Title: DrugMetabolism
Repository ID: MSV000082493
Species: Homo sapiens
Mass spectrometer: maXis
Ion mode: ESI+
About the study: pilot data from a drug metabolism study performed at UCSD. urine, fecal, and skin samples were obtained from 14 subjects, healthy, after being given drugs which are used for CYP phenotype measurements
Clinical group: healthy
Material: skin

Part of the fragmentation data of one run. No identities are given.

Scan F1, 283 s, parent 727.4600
133.0805   15
177.1112   5
641.3477   12
649.4470   25
650.4540   8
725.4412   11
727.4597   1000

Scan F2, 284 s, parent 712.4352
89.0527   30
133.0825   87
155.0973   20
165.0885   15
177.1073   58
199.1220   28
221.1341   56
227.1250   13
232.1257   13
239.1485   13
243.1554   22
261.2153   27
262.2247   14
265.1655   13
277.2133   14
305.2468   44
349.2652   13
495.2510   17
642.3803   16
701.4399   17
708.3716   24
708.4832   24
709.3640   35
709.4196   58
709.9448   110
710.3811   20
710.4521   141
712.4286   1000

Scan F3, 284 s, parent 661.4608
87.0368   43
89.0535   182
133.0814   389
144.0716   36
165.0839   36
166.0932   31
177.1084   161
184.0689   39
193.1186   38
209.1138   47
221.1373   104
247.2031   133
253.1432   30
265.1632   39
276.1528   30
291.2299   131
292.2332   62
298.1744   37
309.1935   29
319.2172   60
335.2585   71
365.1338   133
366.1462   39
535.3087   33
617.4277   35
658.3989   33
659.3856   36
661.4510   1000

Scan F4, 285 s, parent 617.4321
89.0528   223
121.0596   72
131.0680   45
133.0809   256
149.0930   29
155.0952   29
165.0890   56
177.1079   189
209.1127   31
210.1140   27
221.1340   55
243.9378   30
247.2028   117
247.9297   35
291.2309   233
292.2364   62
319.2244   97
331.9487   50
335.2596   52
393.9698   41
413.9781   35
477.9858   40
491.2801   63
540.0031   102
558.0202   44
573.3964   28
615.3607   29
617.4234   1000

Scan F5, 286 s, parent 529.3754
85.0959   23
87.0376   20
89.0530   218
121.0591   27
131.0675   26
133.0807   241
144.0717   25
147.0763   26
165.0859   74
166.0843   24
177.1092   121
187.1451   21
209.1152   68
210.1125   26
221.1346   36
247.2030   81
273.2230   22
291.2290   198
292.2359   34
315.1780   27
335.2556   56
336.2618   26
403.2316   178
451.3172   23
467.3506   28
473.3597   21
527.3317   36
529.3704   1000

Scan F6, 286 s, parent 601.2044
85.0937   7
89.0530   21
131.0656   7
133.0799   31
144.0727   11
157.0815   10
166.0866   8
177.1095   36
199.1223   14
221.1228   9
233.0756   41
243.1448   17
261.2201   10
265.1625   8
283.2654   8
305.2433   10
349.2776   16
381.0942   45
382.0965   26
428.2687   8
479.1680   26
480.1703   16
591.8819   8
597.3947   7
598.3921   27
598.4454   14
599.3712   8
601.2052   1000

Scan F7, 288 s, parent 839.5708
133.0809   5
177.1085   5
818.5948   7
835.5169   5
835.6224   13
836.6214   14
837.5532   21
839.5698   1000

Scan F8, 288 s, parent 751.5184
747.5654   8
748.5670   10
749.5046   42
751.5178   1000

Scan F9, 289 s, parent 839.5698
177.1079   6
835.6154   28
836.6223   16
837.5508   17
839.5704   1000

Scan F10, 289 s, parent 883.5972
133.0827   8
879.6462   21
880.6479   13
881.5244   5
881.5807   11
883.5971   1000

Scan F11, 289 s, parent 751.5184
748.5695   7
749.5031   26
751.5178   1000

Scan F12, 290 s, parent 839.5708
89.0545   6
835.6208   24
836.6204   11
837.5555   32
839.5708   1000
